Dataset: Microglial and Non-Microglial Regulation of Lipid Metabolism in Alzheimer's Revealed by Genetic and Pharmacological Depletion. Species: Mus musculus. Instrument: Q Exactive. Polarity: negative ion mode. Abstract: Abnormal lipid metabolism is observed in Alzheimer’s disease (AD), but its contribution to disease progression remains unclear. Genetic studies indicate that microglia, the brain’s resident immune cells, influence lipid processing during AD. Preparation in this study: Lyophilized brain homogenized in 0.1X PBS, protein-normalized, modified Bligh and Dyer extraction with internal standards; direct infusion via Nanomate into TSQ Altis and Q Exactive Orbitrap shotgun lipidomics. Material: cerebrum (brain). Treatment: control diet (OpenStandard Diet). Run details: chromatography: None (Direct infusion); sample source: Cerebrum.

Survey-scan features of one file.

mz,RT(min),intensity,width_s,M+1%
595.231,3.53,1.2e4,7,-
864.613,3.53,1.2e4,8,-
771.977,3.53,8.9e3,3,-
678.401,3.54,1.5e4,5,-
691.943,3.54,1.3e4,9,-
659.442,3.54,1.2e4,11,-
796.985,3.54,1.1e4,4,-
727.525,3.54,1.1e4,4,-
600.944,3.55,1.6e4,16,-
830.530,3.55,1.2e4,13,-
610.954,3.55,1.1e4,3,-
703.516,3.55,1.1e4,6,-
796.558,3.56,1.5e4,4,-
768.390,3.56,1.3e4,4,-
943.504,3.56,1.1e4,3,-
875.608,3.57,1.3e4,6,-
777.510,3.57,1.1e4,9,-
625.292,3.57,1.1e4,4,-
774.526,3.57,1.7e4,8,-
958.937,3.57,1.7e4,13,-
809.430,3.57,1.3e4,12,-
653.305,3.57,1.3e4,8,-
729.560,3.57,1.3e4,4,-
877.586,3.57,9.8e3,7,-
812.539,3.58,4.8e4,7,-
725.433,3.58,1.6e4,8,-
859.930,3.58,1.6e4,31,-
558.953,3.58,1.5e4,26,-
843.591,3.58,1.3e4,3,-
577.453,3.58,1.0e4,5,-
741.939,3.58,1.0e4,4,-
892.484,3.58,1.0e4,6,-
726.438,3.59,1.9e4,12,-
825.451,3.59,1.7e4,7,-
728.510,3.59,1.6e4,6,-
803.560,3.59,1.5e4,6,-
594.960,3.59,1.2e4,5,-
594.237,3.59,1.2e4,3,-
849.638,3.59,1.1e4,6,-
577.439,3.59,1.1e4,12,-
825.576,3.59,1.1e4,5,-
845.607,3.59,1.0e4,11,-
762.345,3.59,9.4e3,5,-
785.549,3.60,1.4e4,12,-
976.420,3.60,1.4e4,6,-
740.939,3.60,1.2e4,9,-
587.369,3.60,1.0e4,4,-
792.951,3.61,1.2e4,9,-
847.641,3.61,1.2e4,9,-
679.503,3.61,1.1e4,13,-
729.541,3.62,1.4e4,9,-
774.495,3.62,1.3e4,7,-
804.951,3.62,1.0e4,5,-
746.485,3.63,8.5e3,4,-
650.940,3.64,1.8e4,19,-
661.427,3.64,1.7e4,6,-
834.564,3.64,1.7e4,7,-
651.385,3.64,1.2e4,7,-
724.944,3.64,1.4e4,19,-
724.264,3.64,1.4e4,12,-
793.434,3.65,2.1e4,13,-
824.572,3.65,1.8e4,6,-
909.423,3.65,1.5e4,8,-
940.946,3.65,1.2e4,6,-
710.467,3.65,1.0e4,5,-
740.007,3.66,1.4e4,11,-
926.424,3.67,1.3e4,10,-
843.591,3.68,1.5e4,5,-
860.522,3.68,1.4e4,7,-
800.930,3.68,1.3e4,5,-
986.914,3.68,1.0e4,6,-
902.949,3.68,9.4e3,7,-
659.535,3.69,1.4e4,13,-
762.518,3.69,1.1e4,6,-
861.941,3.69,9.3e3,8,-
792.526,3.70,1.4e4,5,-
675.484,3.70,9.9e3,3,-
974.930,3.70,9.4e3,5,-
712.367,3.70,1.5e4,6,-
783.930,3.70,1.3e4,4,-
796.510,3.70,1.3e4,6,-
766.393,3.70,1.3e4,6,-
821.853,3.71,1.4e4,4,-
795.514,3.71,1.3e4,6,-
787.565,3.72,1.1e4,8,-
602.507,3.72,1.0e4,6,-
937.937,3.72,9.6e3,6,-
759.475,3.73,1.7e4,10,-
678.462,3.73,1.4e4,4,-
644.957,3.73,1.3e4,21,-
653.306,3.73,1.1e4,5,-
722.969,3.73,1.0e4,7,-
752.006,3.73,1.0e4,3,-
641.945,3.74,1.3e4,6,-
720.937,3.74,1.3e4,11,-
959.419,3.74,1.2e4,11,-
824.937,3.74,1.0e4,5,-
714.496,3.75,1.3e4,6,-
712.483,3.75,1.1e4,5,-
658.937,3.76,2.5e4,10,-
